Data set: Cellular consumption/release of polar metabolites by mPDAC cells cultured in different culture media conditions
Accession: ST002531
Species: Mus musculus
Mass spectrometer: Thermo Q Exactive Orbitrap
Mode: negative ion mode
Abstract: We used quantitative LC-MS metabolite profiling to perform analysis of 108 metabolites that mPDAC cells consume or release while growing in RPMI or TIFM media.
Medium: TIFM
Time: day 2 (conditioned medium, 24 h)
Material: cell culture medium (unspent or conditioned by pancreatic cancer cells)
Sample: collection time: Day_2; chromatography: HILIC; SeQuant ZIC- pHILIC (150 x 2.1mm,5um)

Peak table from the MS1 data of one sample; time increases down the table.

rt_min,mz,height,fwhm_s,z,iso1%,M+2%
12.55,220.938,2.1e4,19,-,-,-
12.55,485.138,2.1e4,7,-,-,-
12.57,200.988,9.9e4,35,-,-,-
12.57,210.974,6.4e4,13,-,-,-
12.57,188.941,5.2e4,38,-,-,-
12.57,423.942,4.2e4,5,-,-,-
12.57,328.928,2.4e4,34,-,-,-
12.57,320.898,2.2e4,11,-,-,-
12.59,136.045,1.4e5,8,-,-,-
12.59,406.906,8.4e4,34,-,-,-
12.59,255.086,6.9e4,7,-,-,-
12.59,247.059,4.5e4,8,-,-,-
12.59,189.042,4.1e4,19,-,-,-
12.59,272.073,4.1e4,23,-,-,-
12.59,155.948,2.5e4,33,-,-,-
12.59,287.956,2.2e4,13,-,-,-
12.61,85.030,8.0e4,8,-,-,-
12.61,216.983,7.9e4,8,-,-,-
12.61,271.927,6.7e4,6,-,-,-
12.61,81.046,2.1e4,18,-,-,-
12.63,348.905,1.3e5,7,-,-,-
12.63,272.924,8.4e4,7,-,-,-
12.63,298.916,4.2e4,39,-,-,-
12.63,244.967,2.9e4,5,-,-,-
12.65,174.939,1.2e5,11,-,-,-
12.65,252.917,7.7e4,11,-,-,-
12.65,118.943,6.1e4,6,-,-,-
12.65,442.965,3.7e4,5,-,-,-
12.65,162.962,2.8e4,8,-,-,-
12.69,138.972,1.4e5,17,-,-,-
12.69,301.016,1.0e5,13,-,-,-
12.69,94.994,8.9e4,24,-,-,-
12.69,98.957,8.9e4,11,-,-,-
12.69,94.985,7.0e4,8,-,-,-
12.69,190.967,6.6e4,7,-,-,-
12.69,158.936,5.1e4,13,-,-,-
12.69,129.057,3.9e4,74,-,-,-
12.69,76.342,2.2e4,10,-,-,-
12.71,450.952,2.1e5,13,1,24,-
12.71,159.494,1.2e5,24,-,-,-
12.71,297.000,7.5e4,14,-,-,-
12.71,290.985,6.2e4,5,-,-,-
12.71,334.987,5.4e4,10,-,-,-
12.71,464.193,4.1e4,10,-,-,-
12.73,216.911,1.5e5,11,-,-,-
12.73,191.038,1.5e5,23,-,-,-
12.73,196.925,1.4e5,7,-,-,-
12.73,296.993,1.2e5,14,-,-,-
12.73,134.037,1.1e5,11,-,-,-
12.73,191.090,5.3e4,8,-,-,-
12.73,261.038,3.9e4,7,-,-,-
12.73,98.789,3.7e4,7,-,-,-
12.73,75.477,2.2e4,10,-,-,-
12.75,118.943,1.1e5,10,-,-,-
12.75,662.407,6.8e4,20,-,-,-
12.75,137.992,5.4e4,14,-,-,-
12.75,131.036,4.4e4,7,-,-,-
12.75,146.692,4.1e4,20,-,-,-
12.75,74.225,3.0e4,11,-,-,-
12.75,98.818,2.8e4,21,-,-,-
12.77,191.007,1.9e5,19,-,-,-
12.77,191.042,1.7e5,13,-,-,-
12.77,374.970,1.2e5,11,-,-,-
12.77,310.971,1.0e5,10,-,-,-
12.77,378.994,7.5e4,11,-,-,-
12.77,159.553,5.7e4,19,-,-,-
12.77,123.870,4.5e4,14,-,-,-
12.77,586.767,4.5e4,23,-,-,-
12.77,197.527,4.5e4,11,-,-,-
12.77,109.794,4.1e4,19,-,-,-
12.77,237.873,4.0e4,24,-,-,-
12.77,104.413,3.7e4,19,-,-,-
12.77,92.471,3.5e4,17,-,-,-
12.77,138.031,3.3e4,18,-,-,-
12.77,102.372,3.3e4,8,-,-,-
12.77,99.418,3.2e4,11,-,-,-
12.77,82.637,2.7e4,21,-,-,-
12.77,97.989,2.7e4,11,-,-,-
12.77,74.218,2.6e4,14,-,-,-
12.79,295.998,1.9e5,17,-,-,-
12.79,191.054,1.6e5,11,-,-,-
12.79,383.050,1.5e5,12,-,-,-
12.79,116.026,1.4e5,20,-,-,-
12.79,231.001,1.2e5,13,-,-,-
12.79,155.000,7.6e4,8,-,-,-
12.79,391.036,7.6e4,5,-,-,-
12.79,192.244,5.5e4,19,-,-,-
12.79,350.366,5.4e4,16,-,-,-
12.79,250.851,5.3e4,20,-,-,-
12.79,312.354,5.1e4,8,-,-,-
12.79,340.997,5.1e4,13,-,-,-
12.79,188.418,4.8e4,21,-,-,-
12.79,221.007,4.7e4,12,-,-,-
12.79,301.904,4.5e4,19,-,-,-
12.79,144.138,4.5e4,14,-,-,-
12.79,119.313,4.1e4,19,-,-,-
12.79,78.090,3.9e4,17,-,-,-
12.79,121.884,3.7e4,17,-,-,-
12.79,97.521,3.5e4,19,-,-,-
12.79,152.924,3.4e4,23,-,-,-
